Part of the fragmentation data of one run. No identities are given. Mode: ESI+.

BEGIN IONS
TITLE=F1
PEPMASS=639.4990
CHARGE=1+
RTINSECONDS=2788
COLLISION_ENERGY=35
285.196 5
287.338 5
335.376 5
337.299 9
529.349 10
541.547 4
547.486 45
555.444 5
565.317 10
579.185 4
593.487 5
603.580 7
621.521 100
END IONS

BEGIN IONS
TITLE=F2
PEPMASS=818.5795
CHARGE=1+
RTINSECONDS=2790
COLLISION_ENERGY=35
335.283 33
337.296 8
547.529 5
621.526 19
639.378 100
783.398 9
END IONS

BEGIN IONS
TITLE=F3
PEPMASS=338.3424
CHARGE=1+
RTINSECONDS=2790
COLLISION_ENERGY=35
163.210 5
226.221 5
268.311 5
282.286 5
303.342 80
321.186 100
END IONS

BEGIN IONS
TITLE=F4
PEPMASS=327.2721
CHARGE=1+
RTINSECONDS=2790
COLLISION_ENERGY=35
213.179 7
227.230 5
249.258 7
281.114 4
309.170 100
END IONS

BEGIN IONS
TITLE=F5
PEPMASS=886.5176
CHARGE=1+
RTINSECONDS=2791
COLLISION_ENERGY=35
324.135 23
339.215 21
503.347 32
527.481 30
545.345 22
549.496 13
566.928 22
576.370 17
578.626 18
594.433 12
601.605 24
613.222 19
649.006 46
650.528 14
664.346 18
673.205 24
674.837 21
689.716 48
690.411 17
693.394 28
698.472 14
713.666 13
744.204 13
767.388 93
768.309 100
771.428 45
783.338 21
808.350 93
812.785 14
815.851 14
830.577 24
839.318 14
840.249 35
866.624 17
867.576 54
868.521 47
END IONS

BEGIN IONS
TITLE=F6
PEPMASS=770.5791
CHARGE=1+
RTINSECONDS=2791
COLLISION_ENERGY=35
299.247 9
309.121 10
310.906 15
337.349 56
351.010 9
355.270 13
412.443 10
437.095 11
467.291 9
474.211 13
477.714 9
479.466 12
507.393 9
515.851 15
531.511 7
533.548 7
535.036 8
539.500 13
544.393 11
549.302 8
552.154 8
563.443 7
573.482 100
591.457 67
601.518 28
629.417 13
637.634 9
658.167 13
669.314 16
685.001 11
717.586 7
721.437 16
735.232 37
750.686 10
752.457 72
753.569 31
END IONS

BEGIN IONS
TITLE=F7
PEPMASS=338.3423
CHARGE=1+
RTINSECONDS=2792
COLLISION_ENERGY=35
109.115 5
149.172 7
163.097 7
170.113 5
191.136 5
212.230 6
226.128 5
240.218 7
254.199 5
268.248 6
282.311 5
303.278 63
304.298 17
321.182 100
322.290 22
END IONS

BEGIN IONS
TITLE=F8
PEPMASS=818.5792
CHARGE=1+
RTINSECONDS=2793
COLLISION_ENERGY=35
267.024 11
287.197 25
335.309 18
361.398 38
373.270 7
394.452 7
397.480 7
399.380 11
401.315 11
433.257 8
460.398 9
489.475 8
491.398 10
523.495 14
540.463 10
541.329 14
573.840 8
583.596 11
619.446 16
621.346 21
639.353 100
640.074 13
660.238 28
677.432 10
707.814 15
715.719 8
732.574 9
740.542 9
751.693 15
754.257 14
770.496 10
782.303 10
783.244 32
787.850 11
800.292 38
801.120 8
END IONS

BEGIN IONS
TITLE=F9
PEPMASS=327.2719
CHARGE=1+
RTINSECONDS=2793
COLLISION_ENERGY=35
129.042 4
213.177 7
227.224 5
249.161 9
291.180 5
309.190 100
END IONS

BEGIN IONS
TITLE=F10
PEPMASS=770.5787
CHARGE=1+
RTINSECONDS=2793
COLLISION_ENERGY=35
264.862 12
293.220 6
311.268 47
337.390 14
350.787 6
403.291 5
457.322 5
458.368 4
491.375 13
497.452 9
499.446 9
514.153 4
524.243 9
531.259 11
547.320 12
549.365 9
551.147 5
552.895 16
573.618 100
574.337 4
589.080 6
591.517 71
626.490 8
629.681 8
643.718 9
679.671 6
705.389 15
711.467 7
726.615 19
727.502 10
735.438 5
739.131 7
752.779 16
END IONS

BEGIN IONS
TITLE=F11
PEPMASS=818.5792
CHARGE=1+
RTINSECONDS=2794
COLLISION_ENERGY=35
251.316 32
291.182 44
335.099 66
336.336 35
337.340 42
349.212 31
361.754 24
493.927 27
503.552 20
507.130 28
515.441 54
547.147 64
561.336 34
577.401 46
591.418 36
594.620 19
603.232 20
622.400 41
633.224 40
639.295 79
640.540 63
652.050 100
660.524 28
661.470 19
678.629 48
708.224 19
722.327 48
735.529 19
752.778 38
756.288 64
761.324 23
773.127 34
783.245 98
798.535 20
799.635 39
801.481 82
END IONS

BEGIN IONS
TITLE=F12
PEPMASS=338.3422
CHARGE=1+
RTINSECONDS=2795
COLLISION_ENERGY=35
109.147 5
135.120 8
149.151 9
163.212 7
170.102 5
177.204 6
198.212 6
212.227 7
219.129 4
226.274 6
240.260 9
254.275 10
268.301 6
282.191 9
294.983 5
296.254 4
303.336 80
304.379 16
319.195 6
320.703 20
321.308 100
322.230 23
END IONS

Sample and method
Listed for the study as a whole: Physcomitrium patens, blank sample
Instrument: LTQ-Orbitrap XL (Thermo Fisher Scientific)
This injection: organism: Physcomitrium patens; tissue: gametophore; strain: Gransden
Data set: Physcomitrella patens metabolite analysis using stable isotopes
